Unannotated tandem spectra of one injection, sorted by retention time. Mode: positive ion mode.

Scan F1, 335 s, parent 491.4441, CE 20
strong (>30%): 491.446
weak (<5%): 487.810 481.980 407.337 337.269 284.225 281.220 225.148 223.129 211.145 181.128 153.124 139.038 111.008

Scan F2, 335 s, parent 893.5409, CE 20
strong (>30%): 616.243 615.241 614.236 556.226 555.224
medium (5-30%): 893.543 617.244 557.223 481.187
weak (<5%): 615.174 583.216 558.227

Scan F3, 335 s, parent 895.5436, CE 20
strong (>30%): 617.241 616.242 615.239 614.237 557.223 556.226 555.222
medium (5-30%): 895.543 618.243 558.229
weak (<5%): 893.543 483.200 482.191 481.187

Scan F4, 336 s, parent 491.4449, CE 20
strong (>30%): 491.443
weak (<5%): 376.794 337.264 309.229 295.225 253.179 239.164 225.160 139.042 139.033 135.120 133.109 111.009 107.050

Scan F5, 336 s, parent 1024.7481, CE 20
strong (>30%): 576.507 575.499 573.487
medium (5-30%): 597.455 585.449 577.500 574.505 574.484 337.268 336.259 335.254 307.230 233.188 109.100

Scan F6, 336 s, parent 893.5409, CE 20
strong (>30%): 616.244 615.241 614.236 556.227 555.222
medium (5-30%): 893.539 617.244 557.225 481.187
weak (<5%): 583.221 558.225 482.190

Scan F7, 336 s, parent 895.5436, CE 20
strong (>30%): 617.244 616.241 615.239 614.235 557.226 556.224 555.223
medium (5-30%): 895.540 618.250 558.229 482.194 481.188
weak (<5%): 893.539 483.190

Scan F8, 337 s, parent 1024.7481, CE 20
strong (>30%): 575.498 573.488
medium (5-30%): 577.502 576.502 574.484 263.239
weak (<5%): 1024.753 585.446 574.633 493.380 337.265 335.247 239.233

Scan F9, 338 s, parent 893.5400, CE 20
strong (>30%): 616.242 615.241 614.235 556.224 555.221
medium (5-30%): 893.538 617.239 557.225 481.186
weak (<5%): 587.252 583.217 482.184

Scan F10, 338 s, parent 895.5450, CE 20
strong (>30%): 617.242 616.241 615.239 614.237 557.224 556.223 555.221
medium (5-30%): 895.544 618.242 558.226
weak (<5%): 559.207 483.191 482.190 481.183

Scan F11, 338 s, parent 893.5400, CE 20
strong (>30%): 616.240 615.240 614.236 555.223
medium (5-30%): 893.534 617.240 557.224 556.225 481.183
weak (<5%): 583.213 582.216 558.224 482.187

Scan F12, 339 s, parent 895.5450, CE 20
strong (>30%): 617.237 616.240 615.240 614.233 556.226 555.220
medium (5-30%): 895.540 558.225 557.227
weak (<5%): 893.549 618.257 583.211 483.200 482.178

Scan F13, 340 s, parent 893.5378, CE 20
strong (>30%): 616.243 615.240 614.236 556.227 555.220
medium (5-30%): 893.551 617.246 557.227 481.170
weak (<5%): 617.275 583.226 557.207 482.178 481.204

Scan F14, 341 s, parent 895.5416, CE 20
strong (>30%): 617.239 616.235 615.241 556.225
medium (5-30%): 893.543 618.255 615.187 614.242 614.212 558.229 557.228 555.444 555.222 289.202

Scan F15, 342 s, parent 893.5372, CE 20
strong (>30%): 893.547 615.246 615.215 614.235 556.234 555.223
medium (5-30%): 617.249 616.253 616.223 583.221 557.219 481.200 374.326 336.168

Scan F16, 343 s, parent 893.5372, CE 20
strong (>30%): 616.233 615.244 614.239 555.214
medium (5-30%): 893.535 616.258 615.207 614.264 614.187 557.216 556.247 556.217 555.235 481.184

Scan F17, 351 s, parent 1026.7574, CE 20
strong (>30%): 576.502 575.504 575.477
medium (5-30%): 1026.756 587.432 567.432 383.198 335.275 335.264 307.226 246.225 233.189 215.164 204.038

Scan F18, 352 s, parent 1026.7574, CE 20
strong (>30%): 576.503 575.501
medium (5-30%): 1026.746 577.515 575.462 389.259 335.259 263.221 233.189
weak (<5%): 600.483 564.703 372.140 215.187 125.100

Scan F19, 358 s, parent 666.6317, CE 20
strong (>30%): 666.636 649.618 648.627 631.564 367.323 280.265
medium (5-30%): 650.637 630.621 368.383 368.321 339.290 298.278 298.265 262.251

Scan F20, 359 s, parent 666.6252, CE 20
strong (>30%): 666.634 649.633 648.627 631.567 367.322 339.287 280.262 262.251
medium (5-30%): 632.564 630.617 368.385 368.322 340.299 298.272

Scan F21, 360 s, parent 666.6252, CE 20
strong (>30%): 666.626 648.623 631.563 367.321 339.289 280.265 262.250
medium (5-30%): 649.645 649.619 632.571 630.615 316.282 298.272 137.130

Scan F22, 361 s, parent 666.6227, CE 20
strong (>30%): 648.623 631.559 367.316 339.290
medium (5-30%): 649.644 649.609 649.548 632.562 630.615 339.272 316.283 298.280 262.253 123.116

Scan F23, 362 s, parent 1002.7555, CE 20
strong (>30%): 585.468 585.447 575.506 567.437 401.288 383.275 335.262 307.221 239.236
medium (5-30%): 586.454 567.732 337.273 335.248 239.247

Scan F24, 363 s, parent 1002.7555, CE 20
strong (>30%): 1002.750 586.451 585.465 576.486 575.496 401.292 335.261 307.228 239.236
medium (5-30%): 750.674 576.514 575.465 383.273 192.155

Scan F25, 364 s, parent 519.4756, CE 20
strong (>30%): 519.473
weak (<5%): 351.291 349.798 309.232 281.210 267.197 253.183 239.156 225.155 197.118 154.100 139.113 139.037 111.008

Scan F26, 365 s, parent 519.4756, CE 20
strong (>30%): 519.475
weak (<5%): 393.338 309.240 267.197 253.180 239.166 225.148 197.116 139.040 111.006 107.089

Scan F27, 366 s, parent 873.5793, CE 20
strong (>30%): 873.579 871.572 594.277 593.273 534.256 533.254
medium (5-30%): 595.279 592.267 535.261
weak (<5%): 596.284 460.226 459.218

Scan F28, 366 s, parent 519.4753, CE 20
strong (>30%): 519.477
weak (<5%): 509.584 432.526 351.290 295.228 267.203 253.182 239.162 225.154 211.136 139.040 135.120 127.037 111.008

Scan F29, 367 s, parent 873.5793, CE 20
strong (>30%): 873.579 871.573 594.278 593.274 534.257 533.254
medium (5-30%): 595.281 592.267 535.261
weak (<5%): 596.286 460.223 459.219

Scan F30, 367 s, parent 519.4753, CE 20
strong (>30%): 519.475
weak (<5%): 393.345 337.270 323.254 309.236 267.196 253.187 239.163 225.149 211.136 197.116 167.065 123.117 111.045

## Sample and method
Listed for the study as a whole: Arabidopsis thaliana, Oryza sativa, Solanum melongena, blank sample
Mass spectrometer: Waters XEVO-G2QTOF
Project: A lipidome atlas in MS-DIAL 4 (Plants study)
